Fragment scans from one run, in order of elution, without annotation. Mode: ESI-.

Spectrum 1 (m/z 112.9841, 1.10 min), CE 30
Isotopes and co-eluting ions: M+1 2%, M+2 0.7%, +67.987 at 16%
104.0964 <56>; 102.0401 <57>; 72.2167 <79>; 68.9944 <100>; 51.4958 <54>; 50.3512 <55>

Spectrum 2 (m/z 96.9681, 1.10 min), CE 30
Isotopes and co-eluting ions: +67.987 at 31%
96.9677 <19>; 78.9576 <100>

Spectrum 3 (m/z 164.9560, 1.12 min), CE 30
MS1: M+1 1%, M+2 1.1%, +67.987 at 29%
96.9686 <100>; 78.9576 <14>

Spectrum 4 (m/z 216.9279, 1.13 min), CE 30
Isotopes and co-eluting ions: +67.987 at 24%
198.9163 <11>; 96.9686 <100>; 78.9576 <28>

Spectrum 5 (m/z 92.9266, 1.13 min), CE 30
92.9269 <100>; 69.7662 <3>; 56.0213 <1>; 53.9117 <1>

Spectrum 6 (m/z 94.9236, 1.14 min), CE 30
94.9238 <100>; 74.0616 <1>; 55.8803 <1>; 54.2804 <1>

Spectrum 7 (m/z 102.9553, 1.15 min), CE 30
88.4203 <39>; 82.3598 <40>; 74.9602 <100>; 73.3498 <42>; 72.2214 <80>; 68.1078 <38>; 67.5947 <44>

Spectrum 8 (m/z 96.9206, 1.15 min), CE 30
78.9576 <100>

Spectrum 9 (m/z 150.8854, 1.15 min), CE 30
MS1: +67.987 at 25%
92.9269 <100>

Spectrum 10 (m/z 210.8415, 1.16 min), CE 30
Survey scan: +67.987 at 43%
152.8819 <3>; 94.9238 <100>; 92.9269 <99>

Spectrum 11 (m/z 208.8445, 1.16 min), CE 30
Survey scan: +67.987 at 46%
92.9269 <100>

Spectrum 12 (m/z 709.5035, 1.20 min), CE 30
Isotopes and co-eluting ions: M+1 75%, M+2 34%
272.7956 <7>; 270.7985 <18>; 268.8018 <23>; 266.8022 <14>; 210.8401 <11>; 152.8834 <14>; 150.8861 <11>; 96.9206 <12>; 94.9239 <58>; 92.9261 <100>

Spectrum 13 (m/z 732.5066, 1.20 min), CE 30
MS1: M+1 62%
432.7249 <6>; 270.7984 <8>; 268.8020 <18>; 266.8023 <19>; 208.8449 <6>; 152.8816 <8>; 150.8855 <9>; 96.9205 <12>; 94.9239 <60>; 92.9261 <100>

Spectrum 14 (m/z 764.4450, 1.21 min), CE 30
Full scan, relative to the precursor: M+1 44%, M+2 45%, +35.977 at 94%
492.6839 <7>; 434.7191 <7>; 270.7986 <6>; 268.8029 <11>; 266.8026 <7>; 152.8833 <9>; 150.8862 <8>; 96.9206 <11>; 94.9239 <60>; 92.9261 <100>

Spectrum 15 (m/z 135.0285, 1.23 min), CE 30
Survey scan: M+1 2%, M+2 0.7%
135.0284 <76>; 117.0174 <10>; 96.9686 <45>; 89.0227 <7>; 87.0069 <4>; 78.9576 <6>; 75.0071 <100>; 72.9918 <13>; 59.0122 <5>

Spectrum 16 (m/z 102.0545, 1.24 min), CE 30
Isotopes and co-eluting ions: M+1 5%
102.0547 <100>; 84.3747 <2>; 76.6739 <2>; 69.5022 <18>; 61.8357 <2>; 59.0122 <5>; 56.7984 <2>

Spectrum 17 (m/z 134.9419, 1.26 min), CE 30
117.0177 <10>; 96.9677 <45>; 89.0227 <4>; 87.0077 <4>; 78.9576 <5>; 75.0071 <100>; 72.9915 <12>; 59.0122 <8>

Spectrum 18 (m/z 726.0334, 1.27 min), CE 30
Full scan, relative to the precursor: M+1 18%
628.0497 <100>; 606.0723 <18>; 585.0513 <44>; 495.0156 <28>; 444.0058 <35>; 424.9762 <49>; 401.9950 <88>; 146.0446 <22>; 92.9269 <18>; 78.9572 <18>

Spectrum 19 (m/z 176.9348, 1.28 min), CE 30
176.9350 <57>; 158.9250 <35>; 78.9576 <100>

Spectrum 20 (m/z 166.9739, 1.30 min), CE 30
92.9269 <4>; 88.0390 <3>; 78.9576 <100>

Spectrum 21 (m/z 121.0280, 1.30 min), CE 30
121.0284 <100>; 97.8678 <2>; 66.9723 <2>; 65.0636 <2>

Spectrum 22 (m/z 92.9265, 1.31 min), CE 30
92.9269 <100>; 91.1449 <1>; 88.0438 <1>; 86.8079 <1>; 81.4661 <1>; 71.4252 <2>

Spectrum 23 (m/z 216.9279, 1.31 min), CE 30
198.9163 <14>; 96.9686 <100>; 78.9576 <31>

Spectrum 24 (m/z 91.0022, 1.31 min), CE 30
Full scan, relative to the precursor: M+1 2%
72.9919 <100>; 72.8424 <21>; 66.5938 <15>; 60.9163 <18>

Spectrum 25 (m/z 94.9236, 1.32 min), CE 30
94.9238 <100>; 86.0375 <1>; 84.0295 <1>; 71.9815 <3>

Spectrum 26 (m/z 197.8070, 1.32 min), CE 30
197.8062 <100>; 162.8385 <73>; 160.8408 <27>; 96.9677 <3>; 78.9576 <25>

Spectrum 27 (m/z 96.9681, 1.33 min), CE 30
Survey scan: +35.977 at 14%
96.9677 <19>; 78.9576 <100>

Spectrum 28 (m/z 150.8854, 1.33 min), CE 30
92.9269 <100>

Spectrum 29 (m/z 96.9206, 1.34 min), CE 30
78.9576 <100>

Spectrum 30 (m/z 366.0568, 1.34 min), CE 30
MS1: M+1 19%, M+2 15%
240.0478 <19>; 234.8696 <37>; 218.0652 <17>; 170.0437 <23>; 168.0266 <56>; 146.0446 <46>; 144.9658 <64>; 94.9238 <18>; 92.9268 <89>; 87.0068 <100>

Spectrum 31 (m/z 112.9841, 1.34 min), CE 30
112.9840 <4>; 68.9945 <100>

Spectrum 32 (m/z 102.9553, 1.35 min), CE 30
99.4422 <36>; 74.9602 <88>; 73.8246 <38>; 71.1028 <100>; 59.1768 <32>; 59.0122 <60>

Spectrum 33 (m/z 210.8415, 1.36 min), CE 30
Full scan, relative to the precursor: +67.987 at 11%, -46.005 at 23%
94.9238 <100>; 92.9269 <94>

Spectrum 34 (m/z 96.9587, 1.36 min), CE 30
78.9576 <100>

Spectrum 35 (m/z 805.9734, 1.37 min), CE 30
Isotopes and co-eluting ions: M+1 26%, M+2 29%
650.0352 <35>; 607.0341 <32>; 503.9522 <31>; 436.8785 <23>; 401.9949 <29>; 364.8614 <100>; 322.8456 <39>; 262.9094 <34>; 94.9238 <51>; 92.9269 <58>

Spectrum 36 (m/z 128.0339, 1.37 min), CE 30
128.0333 <100>; 87.9866 <8>; 87.1133 <10>

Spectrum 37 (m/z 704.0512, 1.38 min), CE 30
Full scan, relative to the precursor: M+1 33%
606.0707 <52>; 402.9985 <22>; 384.9870 <42>; 362.0036 <19>; 282.0374 <36>; 278.8833 <18>; 272.9586 <23>; 96.9677 <21>; 94.9239 <62>; 92.9269 <100>

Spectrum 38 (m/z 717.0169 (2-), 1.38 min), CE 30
748.0215 <21>; 650.0338 <86>; 628.0630 <100>; 607.0338 <50>; 535.0083 <24>; 424.9761 <25>; 401.9940 <44>; 322.9314 <44>; 262.9103 <45>; 238.9081 <33>

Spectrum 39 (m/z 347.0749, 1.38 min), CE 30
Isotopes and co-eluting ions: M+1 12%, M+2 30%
236.8661 <9>; 234.8666 <17>; 210.8429 <8>; 161.0441 <43>; 152.8815 <10>; 113.0227 <100>; 94.9238 <70>; 92.9269 <76>; 89.0229 <14>; 71.0125 <24>

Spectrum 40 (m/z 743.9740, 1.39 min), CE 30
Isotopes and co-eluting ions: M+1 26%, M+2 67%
650.0349 <31>; 607.0338 <38>; 401.9945 <33>; 322.9308 <44>; 320.8665 <100>; 278.8564 <56>; 262.9098 <46>; 238.9088 <34>; 94.9240 <27>; 92.9269 <51>

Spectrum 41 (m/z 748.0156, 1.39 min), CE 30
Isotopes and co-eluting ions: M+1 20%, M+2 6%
628.0496 <93>; 585.0524 <46>; 495.0160 <28>; 444.0068 <38>; 424.9746 <43>; 401.9949 <100>; 322.9320 <23>; 262.9109 <39>; 238.9087 <24>; 78.9571 <25>

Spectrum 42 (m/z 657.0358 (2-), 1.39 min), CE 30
650.0323 <54>; 628.0488 <100>; 539.0688 <57>; 401.9955 <90>; 300.0495 <56>; 282.0376 <46>; 262.9103 <42>; 96.9678 <41>; 94.9237 <46>; 92.9260 <54>

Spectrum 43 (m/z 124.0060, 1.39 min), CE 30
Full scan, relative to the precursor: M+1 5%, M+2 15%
124.0057 <100>; 79.9559 <43>; 72.8442 <7>; 56.8025 <6>

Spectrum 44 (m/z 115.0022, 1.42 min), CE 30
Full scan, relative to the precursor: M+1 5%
115.0017 <18>; 71.0126 <100>

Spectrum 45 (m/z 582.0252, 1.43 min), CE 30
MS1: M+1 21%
449.0094 <13>; 448.0085 <100>; 429.9971 <35>; 426.0250 <36>; 346.0551 <39>; 328.0450 <16>; 312.9483 <62>; 158.9235 <15>; 134.0456 <18>; 78.9575 <23>

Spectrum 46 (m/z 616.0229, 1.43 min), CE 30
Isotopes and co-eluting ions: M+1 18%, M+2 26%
490.0169 <26>; 449.0086 <6>; 448.0080 <100>; 429.9893 <11>; 426.0249 <3>; 346.0550 <8>; 312.9485 <13>; 158.9233 <4>; 134.0456 <5>; 78.9576 <10>

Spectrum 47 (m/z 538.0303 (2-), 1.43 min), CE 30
628.0508 <36>; 448.0078 <79>; 429.9955 <47>; 426.0259 <49>; 346.0554 <40>; 312.9485 <54>; 256.9025 <45>; 176.9345 <36>; 158.9235 <100>; 78.9576 <88>

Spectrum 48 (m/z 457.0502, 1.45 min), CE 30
323.0303 <100>; 322.0424 <6>; 280.0227 <7>; 210.9998 <12>; 176.9348 <12>; 158.9248 <9>; 143.0453 <6>; 133.0136 <7>; 96.9684 <26>; 78.9575 <46>

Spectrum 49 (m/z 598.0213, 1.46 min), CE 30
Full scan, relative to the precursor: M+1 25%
569.9393 <21>; 551.9275 <25>; 464.0019 <100>; 445.9922 <37>; 442.0150 <16>; 344.0429 <18>; 312.9478 <40>; 180.9073 <14>; 133.0123 <20>; 78.9574 <27>

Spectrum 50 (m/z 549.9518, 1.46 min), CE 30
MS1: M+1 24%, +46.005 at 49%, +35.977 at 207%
531.9456 <10>; 448.0092 <20>; 429.9970 <100>; 414.8964 <18>; 346.0551 <24>; 312.9485 <15>; 294.9396 <23>; 211.0001 <21>; 134.0454 <20>; 78.9575 <31>

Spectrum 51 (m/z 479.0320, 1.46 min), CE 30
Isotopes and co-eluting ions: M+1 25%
345.0132 <7>; 323.0306 <100>; 302.0059 <21>; 280.0221 <7>; 210.9996 <14>; 133.0123 <57>; 115.0019 <8>; 113.0225 <10>; 96.9677 <24>; 78.9575 <37>

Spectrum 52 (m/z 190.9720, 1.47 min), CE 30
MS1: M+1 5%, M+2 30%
134.0160 <3>; 133.0123 <100>; 115.0018 <12>; 112.0388 <3>; 111.0077 <9>

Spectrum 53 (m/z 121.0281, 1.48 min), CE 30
121.0284 <100>; 115.0720 <2>; 108.0199 <2>; 94.0285 <2>; 80.8800 <2>; 61.9868 <4>; 55.9557 <2>

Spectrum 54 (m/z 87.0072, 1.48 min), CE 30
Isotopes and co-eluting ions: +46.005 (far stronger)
87.0077 <100>; 80.7463 <10>; 70.0128 <44>; 65.4475 <10>; 60.2743 <9>; 57.7477 <9>; 54.0177 <9>

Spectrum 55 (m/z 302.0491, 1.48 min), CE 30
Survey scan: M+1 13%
234.8698 <3>; 146.0447 <4>; 133.0137 <100>; 115.0027 <12>; 96.9686 <5>; 92.9268 <6>; 78.9576 <7>

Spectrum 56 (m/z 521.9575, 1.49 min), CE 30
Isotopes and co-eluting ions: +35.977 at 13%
485.9797 <100>; 448.0077 <18>; 424.0060 <21>; 384.0353 <29>; 366.0215 <36>; 312.9474 <34>; 176.9339 <18>; 158.9251 <63>; 92.9268 <20>; 78.9574 <30>

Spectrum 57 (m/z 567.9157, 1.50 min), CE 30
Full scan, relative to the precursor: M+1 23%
567.9185 <26>; 549.9016 <100>; 448.0078 <52>; 429.9977 <19>; 346.0552 <42>; 325.0331 <16>; 312.9491 <19>; 300.8652 <32>; 92.9270 <15>; 78.9574 <56>

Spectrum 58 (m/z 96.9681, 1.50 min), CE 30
78.9576 <100>

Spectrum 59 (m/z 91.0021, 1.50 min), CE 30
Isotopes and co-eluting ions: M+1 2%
87.3466 <69>; 72.3595 <100>; 68.8880 <74>

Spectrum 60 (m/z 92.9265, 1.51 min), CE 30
92.9269 <100>; 72.4302 <1>; 72.2895 <1>; 65.3157 <1>; 53.9914 <1>

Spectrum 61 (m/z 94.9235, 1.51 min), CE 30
94.9238 <100>; 70.9387 <1>; 67.0289 <1>; 53.9248 <1>

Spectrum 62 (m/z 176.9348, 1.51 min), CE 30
176.9351 <59>; 175.0044 <4>; 158.9252 <36>; 146.0262 <6>; 133.0298 <4>; 101.0038 <21>; 78.9576 <100>

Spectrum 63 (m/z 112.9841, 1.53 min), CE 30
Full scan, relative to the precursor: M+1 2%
112.9840 <7>; 68.9945 <100>

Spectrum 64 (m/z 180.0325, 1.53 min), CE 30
180.0334 <22>; 116.0700 <3>; 112.9840 <15>; 88.0390 <100>

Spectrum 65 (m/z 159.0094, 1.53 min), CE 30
159.0089 <100>; 130.9828 <3>; 115.0018 <17>; 101.0039 <17>; 100.0071 <4>; 86.0231 <4>; 78.9576 <3>; 75.0070 <2>; 61.9868 <5>; 59.0122 <2>

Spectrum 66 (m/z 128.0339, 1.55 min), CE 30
128.0347 <100>; 88.0626 <10>; 86.5859 <11>; 81.2073 <12>; 72.0964 <16>; 59.7640 <11>; 58.7512 <10>; 52.4104 <11>

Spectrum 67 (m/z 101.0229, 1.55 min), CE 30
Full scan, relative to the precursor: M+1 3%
73.0279 <91>; 71.0125 <34>; 59.0122 <51>; 57.0330 <100>

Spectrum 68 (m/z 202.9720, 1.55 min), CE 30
173.0551 <5>; 166.9962 <48>; 146.0446 <28>; 145.0139 <100>; 116.0335 <4>; 101.0232 <64>; 99.0071 <4>

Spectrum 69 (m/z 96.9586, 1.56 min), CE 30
96.9586 <26>; 78.9576 <100>

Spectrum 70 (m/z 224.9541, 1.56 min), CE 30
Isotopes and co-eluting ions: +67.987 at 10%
224.9524 <5>; 168.0266 <5>; 166.9942 <100>; 156.9238 <4>; 128.9715 <7>

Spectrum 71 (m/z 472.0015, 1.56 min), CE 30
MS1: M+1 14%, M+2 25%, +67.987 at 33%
368.0359 <18>; 347.0586 <8>; 346.0547 <100>; 290.9405 <11>; 218.9199 <10>; 210.9998 <9>; 192.0050 <9>; 134.0454 <19>; 96.9686 <6>; 78.9575 <24>

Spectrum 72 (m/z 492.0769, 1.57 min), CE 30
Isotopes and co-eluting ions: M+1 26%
347.0586 <7>; 346.0546 <100>; 177.1272 <4>; 96.9677 <8>; 94.9238 <8>; 92.9261 <6>; 78.9575 <44>; 70.9070 <4>; 69.8974 <12>; 57.0625 <3>

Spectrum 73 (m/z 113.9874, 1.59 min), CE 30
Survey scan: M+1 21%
69.9978 <4>; 68.9944 <100>

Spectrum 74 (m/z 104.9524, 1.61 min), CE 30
75.0070 <27>; 72.9919 <100>; 64.8902 <7>; 59.0122 <25>

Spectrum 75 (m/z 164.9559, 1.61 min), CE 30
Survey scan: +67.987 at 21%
96.9686 <100>; 78.9576 <15>

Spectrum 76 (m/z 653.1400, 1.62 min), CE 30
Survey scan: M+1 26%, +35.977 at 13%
347.0585 <5>; 346.0550 <100>; 306.0735 <7>; 272.0884 <4>; 254.0782 <3>; 211.0000 <5>; 143.0450 <5>; 96.9676 <12>; 78.9576 <43>

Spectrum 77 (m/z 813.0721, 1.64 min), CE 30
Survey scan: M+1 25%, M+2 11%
506.9909 <5>; 505.9851 <55>; 487.9775 <7>; 426.0231 <15>; 408.0092 <65>; 272.9588 <8>; 238.8914 <5>; 176.9353 <28>; 158.9252 <100>; 78.9576 <5>

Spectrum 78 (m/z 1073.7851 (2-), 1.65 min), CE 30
307.0775 <8>; 306.0743 <100>; 288.0668 <6>; 272.0881 <14>; 254.0780 <7>; 160.0066 <4>

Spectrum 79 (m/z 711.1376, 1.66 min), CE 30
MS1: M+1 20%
307.0825 <6>; 306.0739 <100>; 288.0671 <5>; 272.0876 <23>; 254.0777 <11>; 160.0062 <6>; 158.9233 <6>; 143.0449 <9>; 128.0334 <8>; 96.9586 <6>

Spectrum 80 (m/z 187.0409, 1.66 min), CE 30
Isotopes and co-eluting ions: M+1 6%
187.0410 <100>; 115.0193 <14>; 114.0231 <2>; 96.9677 <2>; 71.0124 <1>

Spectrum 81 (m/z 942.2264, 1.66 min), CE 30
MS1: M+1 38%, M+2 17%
329.0615 <7>; 328.0561 <100>; 306.0745 <10>; 294.0718 <4>

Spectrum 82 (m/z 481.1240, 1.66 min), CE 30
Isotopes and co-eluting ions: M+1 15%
402.0109 <20>; 384.0009 <31>; 306.0740 <32>; 272.0883 <23>; 254.0785 <22>; 176.9351 <12>; 160.0061 <15>; 158.9251 <100>; 143.0451 <39>; 128.0335 <21>

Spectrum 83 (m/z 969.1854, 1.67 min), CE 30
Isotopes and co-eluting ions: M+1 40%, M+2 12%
541.0566 <9>; 540.0557 <100>; 426.0247 <22>; 408.0096 <23>; 346.0549 <16>; 328.0447 <42>; 306.0744 <17>; 272.9585 <23>; 272.0882 <7>; 78.9573 <9>

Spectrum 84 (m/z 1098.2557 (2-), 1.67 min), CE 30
541.0574 <14>; 540.0555 <100>; 328.0475 <4>; 307.0780 <8>; 306.0744 <71>; 288.0673 <5>; 272.0880 <18>; 254.0784 <10>; 179.0455 <4>; 160.0066 <4>

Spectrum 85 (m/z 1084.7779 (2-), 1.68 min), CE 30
330.0547 <3>; 329.0615 <10>; 328.0562 <100>; 307.0777 <6>; 306.0745 <52>; 288.0667 <4>; 272.0880 <13>; 254.0782 <8>; 210.0869 <3>; 160.0067 <4>

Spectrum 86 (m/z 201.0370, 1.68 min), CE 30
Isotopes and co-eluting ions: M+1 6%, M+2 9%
201.0380 <4>; 89.0227 <100>

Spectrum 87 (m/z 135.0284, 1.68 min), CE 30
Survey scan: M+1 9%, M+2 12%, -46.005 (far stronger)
107.0353 <100>; 87.0069 <82>; 75.0070 <70>; 56.9755 <54>

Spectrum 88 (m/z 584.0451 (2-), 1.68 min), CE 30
1060.0752 <15>; 540.0546 <100>; 505.9854 <52>; 426.0249 <35>; 408.0103 <72>; 346.0550 <24>; 328.0442 <55>; 272.9596 <54>; 176.9351 <26>; 158.9254 <97>

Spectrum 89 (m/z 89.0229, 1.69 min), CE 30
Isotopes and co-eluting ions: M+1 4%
89.0227 <100>; 87.0069 <3>; 71.0125 <3>

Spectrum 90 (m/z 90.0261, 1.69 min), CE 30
90.0261 <100>; 87.0069 <24>; 71.0125 <31>

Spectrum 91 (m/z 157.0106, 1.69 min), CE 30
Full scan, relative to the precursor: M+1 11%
89.0227 <100>

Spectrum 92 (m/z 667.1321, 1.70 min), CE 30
361.0516 <8>; 360.0451 <76>; 296.0864 <9>; 294.0728 <59>; 285.0170 <100>; 276.0601 <10>; 262.9429 <14>; 237.0494 <10>; 230.9530 <26>; 221.0521 <33>

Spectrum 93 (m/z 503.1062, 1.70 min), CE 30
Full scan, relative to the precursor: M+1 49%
329.0616 <7>; 328.0559 <100>; 294.0712 <19>; 253.0289 <5>; 250.0810 <9>; 238.0809 <6>; 196.0265 <4>; 174.0379 <4>; 167.0434 <4>

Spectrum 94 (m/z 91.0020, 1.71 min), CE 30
72.8483 <84>; 52.3004 <100>

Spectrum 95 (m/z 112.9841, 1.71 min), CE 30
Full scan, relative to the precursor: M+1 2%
112.9840 <6>; 68.9944 <100>

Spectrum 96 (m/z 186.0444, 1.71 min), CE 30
186.0455 <100>; 115.0193 <42>; 114.0231 <14>; 96.9677 <12>; 78.9576 <2>; 71.0125 <4>

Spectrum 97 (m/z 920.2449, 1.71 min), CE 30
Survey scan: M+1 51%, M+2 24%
307.0779 <5>; 306.0741 <100>; 288.0662 <9>; 272.0878 <25>; 254.0779 <12>; 210.0871 <4>; 179.0455 <3>; 160.0057 <7>; 143.0448 <11>; 128.0335 <9>

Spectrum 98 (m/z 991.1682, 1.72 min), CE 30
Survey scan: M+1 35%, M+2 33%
540.0561 <59>; 490.0193 <24>; 448.0083 <100>; 429.9965 <23>; 408.0091 <18>; 328.0504 <32>; 312.9485 <22>; 306.0749 <42>; 272.9586 <17>; 272.0889 <19>

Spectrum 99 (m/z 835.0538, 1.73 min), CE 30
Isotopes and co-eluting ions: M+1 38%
527.9764 <26>; 509.9611 <9>; 430.9969 <7>; 429.9963 <100>; 426.0249 <7>; 408.0079 <11>; 328.0504 <6>; 294.9396 <5>; 176.9351 <7>; 158.9250 <20>

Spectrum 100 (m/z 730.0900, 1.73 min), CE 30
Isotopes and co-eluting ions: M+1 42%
562.0376 <30>; 540.0557 <18>; 490.0203 <43>; 447.9989 <100>; 429.9970 <36>; 401.0184 <17>; 368.0357 <15>; 346.0550 <21>; 312.9476 <41>; 78.9576 <20>

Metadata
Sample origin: Homo sapiens
MS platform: Agilent 6545 QTOF
Run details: strain: MDA-MB-231; genotype: control (empty vector); material: breast cancer cells; extract: 80% methanol; chromatography: Reversed phase; Agilent InfityLab Poroshell 120 SB-C18 (100 x 2.1mm, 2.7um)
Data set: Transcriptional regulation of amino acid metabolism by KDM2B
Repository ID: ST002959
